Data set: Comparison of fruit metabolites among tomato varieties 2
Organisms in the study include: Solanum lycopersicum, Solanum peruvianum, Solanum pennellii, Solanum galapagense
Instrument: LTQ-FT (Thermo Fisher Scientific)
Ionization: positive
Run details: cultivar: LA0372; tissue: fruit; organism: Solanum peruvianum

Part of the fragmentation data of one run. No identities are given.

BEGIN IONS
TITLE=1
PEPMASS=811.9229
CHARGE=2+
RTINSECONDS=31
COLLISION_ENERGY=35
737.491 100
680.894 39
736.761 25
788.827 21
680.161 20
666.840 12
794.197 11
1165.534 11
1166.560 11
723.186 11
789.610 8
666.162 6
1222.463 5
1223.553 5
END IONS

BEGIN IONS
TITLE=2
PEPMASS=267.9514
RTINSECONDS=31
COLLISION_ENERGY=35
239.993 100
204.010 35
202.025 17
166.016 7
176.100 4
167.019 4
224.940 4
168.064 3
169.108 2
138.094 2
174.076 2
END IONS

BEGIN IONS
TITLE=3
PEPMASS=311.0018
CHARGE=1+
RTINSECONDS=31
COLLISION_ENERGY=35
282.988 100
247.069 67
268.963 35
245.069 30
205.086 17
282.160 13
246.135 13
267.938 13
209.108 9
203.995 8
248.148 8
203.007 7
210.116 6
244.158 4
END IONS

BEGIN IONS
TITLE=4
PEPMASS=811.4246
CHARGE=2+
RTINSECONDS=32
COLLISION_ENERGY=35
736.751 100
680.243 55
737.491 37
788.580 27
680.996 19
1165.533 18
722.853 13
666.549 13
793.624 13
1066.430 9
1164.548 8
1166.586 7
1222.638 6
665.948 5
END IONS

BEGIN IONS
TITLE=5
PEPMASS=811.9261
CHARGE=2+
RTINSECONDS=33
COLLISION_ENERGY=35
737.459 100
681.115 39
680.380 26
788.994 26
736.657 26
1166.523 13
1165.528 9
667.064 9
666.299 9
723.521 8
794.361 8
1223.518 6
722.659 6
1222.499 5
END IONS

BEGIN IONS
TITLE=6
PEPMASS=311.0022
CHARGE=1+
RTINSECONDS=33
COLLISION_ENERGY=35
283.018 100
247.101 59
268.956 31
245.060 28
205.042 13
268.065 12
282.011 10
248.100 9
246.094 9
203.025 7
203.979 7
210.123 6
208.995 5
178.079 4
END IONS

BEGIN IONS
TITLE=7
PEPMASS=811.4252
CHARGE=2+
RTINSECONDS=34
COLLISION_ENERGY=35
736.772 100
680.572 58
737.452 35
788.547 26
1165.548 20
666.529 18
723.053 16
679.890 14
794.050 8
1066.429 8
1222.599 8
1164.505 8
1166.550 7
1065.399 6
END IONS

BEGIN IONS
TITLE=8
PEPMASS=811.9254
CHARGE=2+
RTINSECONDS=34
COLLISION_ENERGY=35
737.438 100
680.542 53
736.673 34
788.964 22
1166.540 17
1165.542 13
794.060 12
723.546 11
681.433 10
666.994 10
1223.571 8
666.078 7
722.692 6
1164.632 5
END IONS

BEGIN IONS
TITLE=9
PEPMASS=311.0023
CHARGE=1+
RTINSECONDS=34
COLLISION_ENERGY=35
282.996 100
247.059 63
268.953 38
245.032 33
205.102 14
267.973 12
282.080 12
203.050 11
246.071 9
248.132 9
204.029 8
210.150 7
209.114 5
202.074 4
END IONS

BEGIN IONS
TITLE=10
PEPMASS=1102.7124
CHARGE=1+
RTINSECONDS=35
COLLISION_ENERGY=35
666.281 100
665.278 63
1084.521 41
648.297 29
486.234 24
1044.492 22
647.319 16
485.258 15
608.404 11
892.392 10
893.464 9
1043.873 8
607.259 7
891.556 6
END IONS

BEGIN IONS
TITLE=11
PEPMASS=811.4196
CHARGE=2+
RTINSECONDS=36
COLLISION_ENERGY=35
736.770 100
680.258 53
737.496 37
788.457 23
1165.503 18
680.994 18
666.199 15
793.598 12
722.845 12
1164.526 11
1066.474 8
1222.563 8
1166.442 7
728.119 5
END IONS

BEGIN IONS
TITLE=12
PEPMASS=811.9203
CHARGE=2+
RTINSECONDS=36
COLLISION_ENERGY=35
737.435 100
681.007 35
680.286 31
736.674 30
789.042 27
1165.625 15
723.518 14
794.129 14
666.877 13
1166.552 12
1067.484 7
1164.477 7
1223.571 7
1222.562 7
END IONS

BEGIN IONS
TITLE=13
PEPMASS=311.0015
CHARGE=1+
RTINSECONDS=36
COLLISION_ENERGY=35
283.034 100
247.080 67
269.016 36
245.070 31
282.223 19
267.941 15
204.985 15
246.085 12
248.090 11
203.069 9
210.164 8
204.025 7
209.185 5
202.059 5
END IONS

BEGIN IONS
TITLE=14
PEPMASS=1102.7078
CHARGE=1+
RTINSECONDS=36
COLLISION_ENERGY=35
666.287 100
665.211 60
1084.544 42
648.411 24
1044.528 23
647.375 21
485.315 19
486.294 18
892.484 12
893.362 10
971.585 9
608.357 8
487.250 7
1043.893 7
END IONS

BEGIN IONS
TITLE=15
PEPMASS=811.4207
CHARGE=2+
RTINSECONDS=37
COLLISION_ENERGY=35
736.778 100
680.216 62
737.578 34
680.983 19
1165.497 18
788.287 17
666.148 16
722.792 12
793.643 12
1066.574 11
1164.562 10
723.505 8
728.540 8
1222.590 8
END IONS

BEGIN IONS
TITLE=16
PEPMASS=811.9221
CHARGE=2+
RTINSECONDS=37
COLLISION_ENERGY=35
737.340 100
736.733 62
680.946 54
680.231 36
788.827 34
737.985 30
1166.555 25
723.437 20
666.874 17
1165.363 15
1223.523 11
794.016 10
1066.490 9
728.592 9
END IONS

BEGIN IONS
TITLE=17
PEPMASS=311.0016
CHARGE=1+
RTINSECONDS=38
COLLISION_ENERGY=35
283.004 100
247.034 59
268.997 37
245.063 30
205.003 13
267.946 12
282.125 11
246.019 11
248.132 10
210.071 8
209.102 7
202.980 6
204.064 6
202.038 4
END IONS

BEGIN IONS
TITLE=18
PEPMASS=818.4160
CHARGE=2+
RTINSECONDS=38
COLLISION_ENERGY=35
786.591 100
680.000 50
778.058 50
736.315 44
1164.489 39
736.925 20
1065.470 18
1221.508 17
666.017 17
1165.592 17
744.575 14
722.503 12
994.463 11
801.597 11
END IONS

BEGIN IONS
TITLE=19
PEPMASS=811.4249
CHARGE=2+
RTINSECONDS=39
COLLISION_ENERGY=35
737.062 100
680.256 57
788.533 24
736.414 22
1165.558 19
681.051 19
723.034 15
666.104 10
793.520 9
728.101 8
1222.457 8
1164.552 8
1066.589 8
1166.534 6
END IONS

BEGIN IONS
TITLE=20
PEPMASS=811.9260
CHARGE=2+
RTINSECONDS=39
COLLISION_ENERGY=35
737.573 100
736.905 72
680.947 56
789.006 33
680.165 30
1166.503 20
723.615 18
1165.503 15
666.152 12
1223.596 10
794.540 10
666.977 10
728.594 8
1167.561 8
END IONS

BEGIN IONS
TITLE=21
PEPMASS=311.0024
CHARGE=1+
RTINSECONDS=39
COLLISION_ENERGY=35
283.009 100
247.023 55
268.948 42
245.049 30
268.005 13
205.065 13
282.082 11
246.066 9
248.080 8
209.054 6
204.042 6
203.072 6
210.131 5
202.181 4
END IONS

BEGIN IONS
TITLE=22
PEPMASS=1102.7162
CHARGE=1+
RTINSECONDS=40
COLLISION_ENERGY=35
666.334 100
665.244 85
1084.611 47
648.231 32
1044.442 31
486.369 25
485.309 19
647.245 18
892.506 11
608.315 9
989.554 8
893.380 7
607.436 7
487.257 5
END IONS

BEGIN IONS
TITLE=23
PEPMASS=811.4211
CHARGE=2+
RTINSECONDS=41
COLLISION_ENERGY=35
736.746 100
680.466 61
737.469 32
788.398 20
1165.539 17
722.860 11
1166.603 8
666.464 8
1164.486 8
1222.539 7
679.810 7
793.943 6
802.312 5
1066.403 5
END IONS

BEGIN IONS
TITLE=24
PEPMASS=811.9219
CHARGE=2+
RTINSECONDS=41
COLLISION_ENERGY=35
737.506 100
736.770 60
680.886 51
788.963 26
680.163 22
1166.486 17
794.016 13
723.487 11
1165.591 10
666.859 8
1067.465 8
666.223 7
722.725 6
1164.622 6
END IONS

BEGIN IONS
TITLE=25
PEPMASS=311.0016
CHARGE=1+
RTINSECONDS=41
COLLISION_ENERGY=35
282.983 100
247.033 57
268.990 34
244.989 31
204.969 14
268.015 12
282.142 9
246.028 9
202.967 8
210.054 7
248.132 7
204.010 6
209.118 6
202.045 5
END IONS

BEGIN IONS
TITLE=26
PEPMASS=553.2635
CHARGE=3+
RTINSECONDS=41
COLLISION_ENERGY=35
690.399 100
632.005 69
676.509 46
575.286 35
541.752 34
701.594 33
621.967 31
691.302 25
733.036 24
481.084 22
533.594 20
451.287 19
576.092 19
681.750 19
END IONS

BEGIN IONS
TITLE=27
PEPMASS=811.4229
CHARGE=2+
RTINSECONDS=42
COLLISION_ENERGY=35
737.010 100
680.565 52
788.460 20
1165.552 16
679.826 15
736.291 15
723.001 14
666.158 9
793.666 9
1222.522 8
1164.513 7
1066.414 7
1166.552 6
727.932 4
END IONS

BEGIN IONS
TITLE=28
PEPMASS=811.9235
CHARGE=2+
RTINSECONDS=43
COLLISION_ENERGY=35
737.299 100
680.803 35
736.538 30
788.960 29
737.938 24
680.170 22
666.737 15
1166.594 14
1165.539 13
681.445 12
723.329 11
1223.602 10
794.426 8
1067.413 7
END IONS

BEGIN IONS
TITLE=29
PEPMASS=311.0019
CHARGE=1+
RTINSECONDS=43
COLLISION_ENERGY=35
283.003 100
247.055 59
268.954 42
245.088 31
282.286 16
205.062 13
267.969 13
246.096 10
248.035 8
202.971 6
210.117 6
203.961 6
209.075 5
178.042 4
END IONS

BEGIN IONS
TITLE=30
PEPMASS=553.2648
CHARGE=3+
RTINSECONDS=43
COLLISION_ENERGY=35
690.565 100
632.030 55
575.483 39
541.826 37
733.125 33
676.529 29
701.547 28
621.917 23
538.449 18
457.038 18
426.003 17
746.855 16
533.774 15
532.079 15
END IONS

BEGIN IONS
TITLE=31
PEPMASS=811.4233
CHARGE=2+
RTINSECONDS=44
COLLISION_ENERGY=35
736.953 100
680.209 38
680.920 17
788.523 16
1165.573 15
723.047 12
1164.650 11
666.242 10
793.626 8
1166.640 6
1066.438 6
737.952 6
1222.553 5
667.037 5
END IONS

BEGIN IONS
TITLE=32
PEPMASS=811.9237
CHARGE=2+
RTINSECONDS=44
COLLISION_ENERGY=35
737.495 100
736.837 57
680.936 56
788.998 26
680.129 26
723.587 15
1165.578 14
1166.537 14
667.098 13
666.356 11
794.184 10
1223.460 9
1066.416 7
722.898 6
END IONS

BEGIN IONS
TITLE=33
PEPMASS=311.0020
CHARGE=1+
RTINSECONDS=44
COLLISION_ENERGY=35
283.021 100
247.093 56
268.974 33
245.099 26
205.074 14
267.984 13
246.112 10
282.015 9
248.146 8
203.996 8
209.075 6
210.169 6
202.992 5
211.162 4
END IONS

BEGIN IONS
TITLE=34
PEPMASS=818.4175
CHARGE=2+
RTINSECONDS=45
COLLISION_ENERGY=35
786.547 100
736.495 69
680.007 52
1164.498 44
777.780 32
1065.496 17
778.462 15
665.979 14
1165.510 14
1221.541 13
722.609 13
994.507 11
800.771 10
801.607 10
END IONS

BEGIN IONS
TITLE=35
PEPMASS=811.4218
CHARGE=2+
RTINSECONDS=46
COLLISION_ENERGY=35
736.915 100
680.488 41
788.534 16
722.929 14
1165.497 13
666.219 11
793.821 7
1222.563 7
1066.471 7
1164.533 6
679.802 6
1166.494 5
802.149 4
1065.466 4
END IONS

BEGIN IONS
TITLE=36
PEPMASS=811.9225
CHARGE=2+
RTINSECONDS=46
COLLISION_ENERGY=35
737.486 100
680.568 63
736.756 40
788.824 24
1165.702 16
667.059 16
1166.584 16
681.405 15
723.534 14
1223.521 9
794.560 8
1164.612 8
666.163 7
1222.522 7
END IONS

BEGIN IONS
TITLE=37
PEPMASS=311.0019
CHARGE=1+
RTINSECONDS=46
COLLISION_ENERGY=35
282.946 100
246.995 57
268.945 36
245.026 28
267.967 13
246.017 11
205.027 11
281.932 9
248.066 8
204.037 7
210.031 7
202.990 6
209.076 5
201.879 4
END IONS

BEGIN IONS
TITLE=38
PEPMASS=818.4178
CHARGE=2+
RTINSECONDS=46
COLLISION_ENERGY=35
786.568 100
736.490 71
680.000 48
1164.462 39
777.770 38
1065.454 18
1165.562 16
778.452 16
666.047 16
1221.480 14
722.576 11
744.546 11
994.488 11
801.392 10
END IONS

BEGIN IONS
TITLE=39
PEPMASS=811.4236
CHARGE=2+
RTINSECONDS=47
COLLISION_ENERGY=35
736.761 100
680.515 49
737.478 34
788.556 21
1165.466 21
679.914 19
723.012 16
666.146 14
1222.508 11
1066.536 9
1164.488 9
1166.594 7
793.336 7
793.936 6
END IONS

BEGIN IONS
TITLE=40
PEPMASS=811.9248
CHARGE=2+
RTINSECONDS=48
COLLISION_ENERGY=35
737.437 100
680.694 43
736.644 23
789.044 23
1166.514 15
723.513 10
679.971 9
681.439 9
666.780 8
794.183 8
1165.589 7
666.173 7
1164.766 5
1066.490 5
END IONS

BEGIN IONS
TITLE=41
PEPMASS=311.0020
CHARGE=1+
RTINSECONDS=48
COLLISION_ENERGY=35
283.036 100
247.103 56
268.976 31
245.103 29
268.021 15
205.039 13
282.242 13
246.096 9
248.078 9
202.939 8
203.954 6
210.184 6
209.145 5
202.073 4
END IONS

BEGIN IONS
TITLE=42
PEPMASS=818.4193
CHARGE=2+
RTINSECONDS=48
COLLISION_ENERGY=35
786.625 100
736.516 74
778.237 57
680.039 56
1164.546 36
1165.510 23
801.485 18
1065.447 16
744.477 14
787.442 14
1221.476 14
777.502 13
722.603 12
665.825 12
END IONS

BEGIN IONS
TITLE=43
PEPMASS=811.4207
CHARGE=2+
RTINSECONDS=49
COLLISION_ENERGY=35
736.729 100
680.393 56
737.573 31
788.343 19
1165.530 17
666.560 15
723.025 15
793.725 12
1222.550 10
728.094 9
1166.554 8
1164.446 8
1066.443 7
789.025 7
END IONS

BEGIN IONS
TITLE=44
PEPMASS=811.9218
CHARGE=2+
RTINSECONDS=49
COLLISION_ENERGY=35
737.353 100
681.031 48
736.655 39
680.284 32
788.987 31
737.955 26
723.310 26
1166.496 16
666.765 14
794.069 13
1165.576 12
1223.557 8
1164.557 7
1067.489 7
END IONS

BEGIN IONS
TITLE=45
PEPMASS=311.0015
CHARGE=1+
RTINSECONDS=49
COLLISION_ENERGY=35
283.025 100
247.050 62
268.995 36
245.057 27
205.072 15
267.978 14
246.087 11
282.089 11
248.102 9
202.984 8
204.087 6
209.031 6
211.135 6
210.208 5
END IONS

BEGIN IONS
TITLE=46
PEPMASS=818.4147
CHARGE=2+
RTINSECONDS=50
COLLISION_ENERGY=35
787.022 100
786.331 89
680.054 82
736.279 59
777.824 58
736.980 52
778.544 45
1164.544 44
1165.575 20
722.616 19
665.982 18
1065.342 18
744.330 17
1066.530 15
END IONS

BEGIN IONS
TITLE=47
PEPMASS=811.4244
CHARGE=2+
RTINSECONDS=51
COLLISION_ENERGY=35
736.778 100
680.196 44
737.482 40
788.518 23
681.034 22
722.976 19
1165.523 19
666.208 13
1164.549 12
793.638 10
1222.548 8
1066.547 7
1166.570 5
1065.413 4
END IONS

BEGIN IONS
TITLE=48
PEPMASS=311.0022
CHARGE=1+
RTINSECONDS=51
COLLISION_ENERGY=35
283.022 100
247.079 64
245.072 33
268.976 33
267.934 14
282.117 13
205.064 13
248.079 11
246.081 10
203.047 9
204.068 6
210.216 6
209.114 5
177.143 4
END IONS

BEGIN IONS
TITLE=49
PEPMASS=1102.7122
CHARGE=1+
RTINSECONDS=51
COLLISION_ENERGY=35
666.256 100
665.260 84
1084.429 49
1044.318 35
648.315 31
485.319 23
647.371 23
486.308 17
892.451 13
608.298 12
339.270 8
989.638 7
971.455 7
893.544 6
END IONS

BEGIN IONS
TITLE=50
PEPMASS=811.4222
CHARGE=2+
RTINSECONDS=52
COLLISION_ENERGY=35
736.780 100
680.384 61
737.490 38
1165.530 21
666.399 20
788.424 20
722.938 17
793.558 11
1164.484 8
1066.421 8
1222.555 8
1166.550 6
1221.813 5
727.738 4
END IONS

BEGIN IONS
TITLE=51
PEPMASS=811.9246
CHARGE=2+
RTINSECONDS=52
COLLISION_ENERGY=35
737.438 100
680.680 50
736.676 29
789.005 20
1166.508 14
666.753 13
794.151 10
723.458 10
1165.458 10
681.475 8
679.860 7
1066.584 6
722.810 5
1164.601 5
END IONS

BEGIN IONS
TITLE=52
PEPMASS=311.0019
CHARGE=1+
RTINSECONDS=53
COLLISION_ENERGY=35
282.971 100
247.019 56
268.949 37
245.050 26
205.025 14
282.103 13
268.009 13
246.179 11
248.120 8
204.005 6
203.043 6
210.235 5
209.132 5
177.023 3
END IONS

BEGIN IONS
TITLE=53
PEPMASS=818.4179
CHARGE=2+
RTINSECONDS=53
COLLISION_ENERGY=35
786.565 100
736.520 78
680.028 61
1164.529 44
777.827 39
801.079 21
1165.494 19
1065.463 18
778.454 17
666.012 16
1221.534 12
994.525 10
722.693 10
1358.568 8
END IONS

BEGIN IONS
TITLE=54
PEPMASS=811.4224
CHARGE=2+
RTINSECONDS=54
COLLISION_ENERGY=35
736.815 100
680.234 51
737.512 22
1165.476 20
788.441 20
666.198 15
681.001 14
722.760 12
1164.481 9
1222.550 8
1066.567 7
1166.521 7
793.867 7
1065.524 5
END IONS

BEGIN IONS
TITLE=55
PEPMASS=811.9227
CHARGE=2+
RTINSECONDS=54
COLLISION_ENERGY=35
737.151 100
680.988 32
680.284 25
737.948 19
788.785 17
1166.488 11
666.998 11
1165.510 10
723.585 10
794.094 8
722.852 8
666.122 5
1067.427 5
1222.690 5
END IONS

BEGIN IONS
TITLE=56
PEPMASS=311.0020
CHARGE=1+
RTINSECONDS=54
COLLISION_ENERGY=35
283.054 100
247.077 61
269.036 34
245.064 33
282.235 18
205.068 13
267.946 12
246.167 12
248.157 10
210.178 7
204.088 6
209.204 6
203.119 6
202.006 4
END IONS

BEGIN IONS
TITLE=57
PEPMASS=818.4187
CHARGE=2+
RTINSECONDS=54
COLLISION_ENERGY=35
786.558 100
736.487 70
778.023 60
680.028 58
1164.471 44
1165.604 17
666.059 17
1065.440 17
722.554 16
1221.488 16
744.511 12
800.684 11
994.544 11
1222.530 8
END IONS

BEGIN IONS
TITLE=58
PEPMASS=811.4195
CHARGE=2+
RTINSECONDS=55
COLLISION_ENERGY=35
736.773 100
680.250 55
737.470 38
680.983 21
788.302 18
1165.528 17
722.773 16
666.720 14
1164.679 12
793.754 10
789.048 8
1222.575 7
1166.630 7
1066.485 6
END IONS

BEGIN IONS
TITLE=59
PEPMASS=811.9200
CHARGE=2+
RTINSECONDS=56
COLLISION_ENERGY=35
737.483 100
736.693 55
680.746 50
788.984 29
723.439 18
666.555 16
1166.496 16
1165.560 13
681.399 11
679.947 10
802.631 10
794.071 9
1223.429 8
1067.594 7
END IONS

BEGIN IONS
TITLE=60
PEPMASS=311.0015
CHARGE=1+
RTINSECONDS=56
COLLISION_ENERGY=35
283.019 100
247.017 59
268.989 41
245.045 31
282.236 16
205.008 15
267.998 15
203.995 10
246.015 9
248.036 9
203.007 9
210.038 6
209.101 5
177.064 4
END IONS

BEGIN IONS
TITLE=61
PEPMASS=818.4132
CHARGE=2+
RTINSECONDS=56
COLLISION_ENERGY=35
786.616 100
736.500 75
778.003 52
679.991 48
1164.530 39
1165.582 21
1065.428 17
801.116 16
1221.561 15
665.998 15
744.572 14
722.636 11
994.387 10
1222.602 8
END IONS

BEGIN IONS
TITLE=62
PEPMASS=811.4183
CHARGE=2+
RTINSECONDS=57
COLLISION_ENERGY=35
737.148 100
680.412 63
736.499 24
788.554 23
722.954 19
1165.493 15
666.169 11
1066.465 7
1222.538 7
1166.503 6
1164.526 5
793.402 5
794.172 4
728.159 4
END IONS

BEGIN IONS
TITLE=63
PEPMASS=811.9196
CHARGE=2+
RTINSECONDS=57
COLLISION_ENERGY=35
737.219 100
681.006 36
680.265 23
788.822 17
738.103 16
1166.500 13
723.559 12
794.109 11
1165.497 9
666.930 9
1066.595 7
789.553 7
666.097 6
1067.509 5
END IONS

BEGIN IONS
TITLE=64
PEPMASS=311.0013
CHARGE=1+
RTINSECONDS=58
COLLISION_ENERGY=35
283.036 100
247.030 63
268.985 39
245.065 26
268.000 13
205.068 12
246.050 10
282.011 9
248.078 8
203.008 8
204.014 6
210.147 6
209.176 6
201.975 5
END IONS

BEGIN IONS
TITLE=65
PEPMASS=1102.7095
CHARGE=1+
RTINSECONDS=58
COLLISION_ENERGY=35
666.210 100
665.254 67
1084.492 47
648.407 28
647.273 21
1044.374 19
486.192 15
485.253 13
892.394 13
607.328 8
1074.493 7
893.367 6
339.209 6
608.246 6
END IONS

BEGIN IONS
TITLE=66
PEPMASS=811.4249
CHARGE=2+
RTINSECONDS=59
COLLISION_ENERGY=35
736.746 100
680.542 50
737.499 33
788.352 18
666.486 17
1165.526 16
679.934 14
722.977 12
793.709 8
1222.510 8
801.976 6
789.156 5
1065.449 5
1066.490 5
END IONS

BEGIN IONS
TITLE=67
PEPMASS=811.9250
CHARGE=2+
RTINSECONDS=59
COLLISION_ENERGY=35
737.171 100
680.950 41
738.002 20
789.011 19
680.174 18
666.592 14
1166.536 14
723.571 11
1165.542 9
794.117 9
728.421 7
722.932 6
1067.487 6
1223.500 6
END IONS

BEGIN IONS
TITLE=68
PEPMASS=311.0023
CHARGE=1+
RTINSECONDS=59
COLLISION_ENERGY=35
283.081 100
247.093 57
269.019 44
244.981 32
205.046 17
246.006 13
267.945 12
282.090 11
203.017 8
210.170 8
204.010 7
248.222 7
212.176 5
209.167 5
END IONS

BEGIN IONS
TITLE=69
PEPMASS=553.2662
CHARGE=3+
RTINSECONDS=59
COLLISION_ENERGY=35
690.579 100
631.978 58
575.510 40
541.655 39
733.023 31
533.613 28
701.488 27
457.131 21
677.022 20
676.258 20
746.983 19
538.417 19
481.357 18
425.929 18
END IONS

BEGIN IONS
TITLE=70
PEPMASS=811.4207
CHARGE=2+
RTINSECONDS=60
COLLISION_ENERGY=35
736.771 100
680.583 40
737.468 32
679.982 25
1165.552 22
788.402 14
722.748 13
666.491 12
793.669 10
1164.481 10
1222.585 8
1066.525 7
789.141 7
1166.556 6
END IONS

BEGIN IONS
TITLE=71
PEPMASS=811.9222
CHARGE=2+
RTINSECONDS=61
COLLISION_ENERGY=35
737.442 100
680.952 47
736.658 31
788.826 21
680.183 19
723.138 15
1166.495 13
667.082 10
794.168 9
666.214 9
789.466 8
1165.521 8
1223.557 8
728.643 6
END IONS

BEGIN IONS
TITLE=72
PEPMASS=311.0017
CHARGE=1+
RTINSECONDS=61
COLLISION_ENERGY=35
282.995 100
247.058 62
268.975 33
245.084 27
205.011 16
246.094 11
281.996 10
267.976 10
248.080 9
210.180 7
202.984 7
204.018 6
209.188 5
244.176 4
END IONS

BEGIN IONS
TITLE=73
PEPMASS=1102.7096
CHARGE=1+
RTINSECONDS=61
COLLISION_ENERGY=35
666.282 100
665.299 88
1084.518 51
648.328 33
486.256 29
1044.244 29
647.400 27
485.360 18
607.245 13
892.487 12
971.270 11
893.435 11
608.245 10
339.227 9
END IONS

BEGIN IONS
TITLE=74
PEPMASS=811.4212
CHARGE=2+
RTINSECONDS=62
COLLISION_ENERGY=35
736.928 100
680.397 58
788.451 25
1165.485 15
722.836 12
794.004 10
666.267 9
728.133 8
1222.544 8
1164.468 6
1066.455 6
802.135 5
793.264 5
737.924 5
END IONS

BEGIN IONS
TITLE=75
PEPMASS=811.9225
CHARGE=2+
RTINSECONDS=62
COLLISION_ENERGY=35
737.425 100
680.673 49
736.674 30
788.982 26
1166.479 14
794.163 13
723.245 10
1165.558 10
666.932 9
681.421 9
679.863 9
666.109 7
1223.539 7
1164.577 6
END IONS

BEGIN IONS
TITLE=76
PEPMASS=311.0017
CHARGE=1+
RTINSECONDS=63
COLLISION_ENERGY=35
283.005 100
247.085 55
269.051 33
245.085 25
205.059 14
267.990 14
246.250 11
282.035 9
203.067 8
248.152 7
204.013 6
210.098 6
209.111 4
178.155 4
END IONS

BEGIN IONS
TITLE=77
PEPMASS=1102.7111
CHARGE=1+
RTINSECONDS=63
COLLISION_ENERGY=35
666.268 100
665.252 62
1084.499 50
1044.448 35
648.269 34
486.272 20
647.326 17
892.446 16
485.320 15
608.354 9
893.407 9
746.354 9
989.517 8
339.173 6
END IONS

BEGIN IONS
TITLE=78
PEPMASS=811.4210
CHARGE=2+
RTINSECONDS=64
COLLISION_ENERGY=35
736.930 100
680.381 43
788.626 20
1165.500 15
723.139 14
1164.546 7
666.544 7
1066.509 7
793.910 6
1166.488 6
728.034 5
737.864 5
1222.450 5
681.328 4
END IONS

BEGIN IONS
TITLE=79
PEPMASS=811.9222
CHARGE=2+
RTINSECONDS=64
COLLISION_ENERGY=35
737.531 100
736.852 69
680.933 50
788.971 33
680.199 27
1166.579 21
666.660 15
1165.531 11
794.504 11
723.764 11
1223.537 7
738.441 7
1164.490 7
1067.473 6
END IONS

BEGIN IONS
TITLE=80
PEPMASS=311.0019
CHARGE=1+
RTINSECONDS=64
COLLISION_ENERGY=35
282.983 100
247.006 63
268.932 37
245.079 31
205.071 14
267.972 11
246.033 10
281.944 9
248.132 8
203.005 7
210.085 6
203.984 6
209.112 5
178.056 5
END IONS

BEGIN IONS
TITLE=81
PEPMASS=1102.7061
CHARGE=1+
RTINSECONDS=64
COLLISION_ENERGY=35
666.353 100
665.279 62
1084.648 42
1044.252 31
648.362 23
647.286 19
485.356 19
486.283 18
892.383 11
608.378 10
1083.918 10
835.019 7
971.494 7
339.119 7
END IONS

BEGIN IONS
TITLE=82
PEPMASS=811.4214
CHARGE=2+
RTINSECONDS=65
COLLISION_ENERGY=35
736.742 100
680.197 51
737.485 32
788.267 17
666.231 15
722.793 15
680.997 14
1165.545 14
1164.623 12
793.583 11
788.987 9
728.000 8
1222.559 8
1066.464 8
END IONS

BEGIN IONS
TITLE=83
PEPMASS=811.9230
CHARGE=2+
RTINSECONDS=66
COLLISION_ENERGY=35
737.269 100
680.925 44
788.973 25
680.170 20
738.038 16
736.418 16
666.704 15
1165.505 12
1166.531 12
723.381 11
794.181 10
1223.576 8
1164.427 6
1067.518 6
END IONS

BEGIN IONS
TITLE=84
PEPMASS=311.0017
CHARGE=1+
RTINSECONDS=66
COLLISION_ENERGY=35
283.000 100
247.079 57
268.892 36
245.032 33
204.978 14
282.106 12
267.926 12
248.090 9
204.093 8
203.034 7
210.113 7
209.185 5
202.018 4
178.112 4
END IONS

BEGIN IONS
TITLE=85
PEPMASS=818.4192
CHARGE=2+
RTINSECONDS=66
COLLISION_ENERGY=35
786.675 100
680.018 53
736.353 50
777.840 48
1164.509 38
736.998 23
1165.519 19
665.996 16
1065.452 16
801.110 15
744.496 14
1221.495 14
778.462 12
994.453 8
END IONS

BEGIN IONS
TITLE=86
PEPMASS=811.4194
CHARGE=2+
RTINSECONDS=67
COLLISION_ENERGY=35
736.997 100
680.220 48
788.480 23
736.375 18
681.028 17
1165.482 16
722.829 13
793.659 12
666.185 12
1222.501 9
1066.514 8
1164.506 7
728.123 6
1166.470 5
END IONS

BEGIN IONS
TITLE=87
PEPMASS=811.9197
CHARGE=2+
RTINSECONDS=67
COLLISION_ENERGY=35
737.489 100
736.743 41
681.026 36
680.332 30
789.025 25
1166.499 17
666.731 12
1165.481 10
794.538 10
723.584 10
1067.504 6
1222.608 6
1223.524 6
1164.496 5
END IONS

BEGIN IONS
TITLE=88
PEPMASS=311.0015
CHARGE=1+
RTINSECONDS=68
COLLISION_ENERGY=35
282.970 100
247.063 55
269.020 39
245.023 31
282.112 17
267.939 13
205.094 13
247.999 10
246.104 10
204.005 8
210.097 7
203.018 7
209.036 5
177.170 4
END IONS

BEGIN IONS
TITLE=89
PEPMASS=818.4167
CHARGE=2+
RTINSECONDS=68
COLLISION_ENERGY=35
786.578 100
736.582 71
680.016 58
778.038 52
1164.530 42
666.060 24
801.045 21
1165.541 18
1065.429 16
1221.550 15
722.570 13
994.401 10
472.202 9
744.241 9
END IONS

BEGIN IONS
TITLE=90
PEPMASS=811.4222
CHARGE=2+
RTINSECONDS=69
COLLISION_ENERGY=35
736.941 100
680.391 51
788.561 22
1165.450 14
723.011 14
666.328 11
793.705 10
1222.500 8
1066.504 7
1166.605 6
1164.440 6
737.900 5
1065.390 5
667.110 4
END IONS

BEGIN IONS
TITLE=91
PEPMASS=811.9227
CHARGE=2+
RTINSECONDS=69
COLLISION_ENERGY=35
737.449 100
680.711 40
736.669 28
788.931 25
723.227 13
1166.559 12
1165.617 10
681.449 10
794.191 9
679.944 8
1223.585 8
728.671 7
666.817 6
802.590 6
END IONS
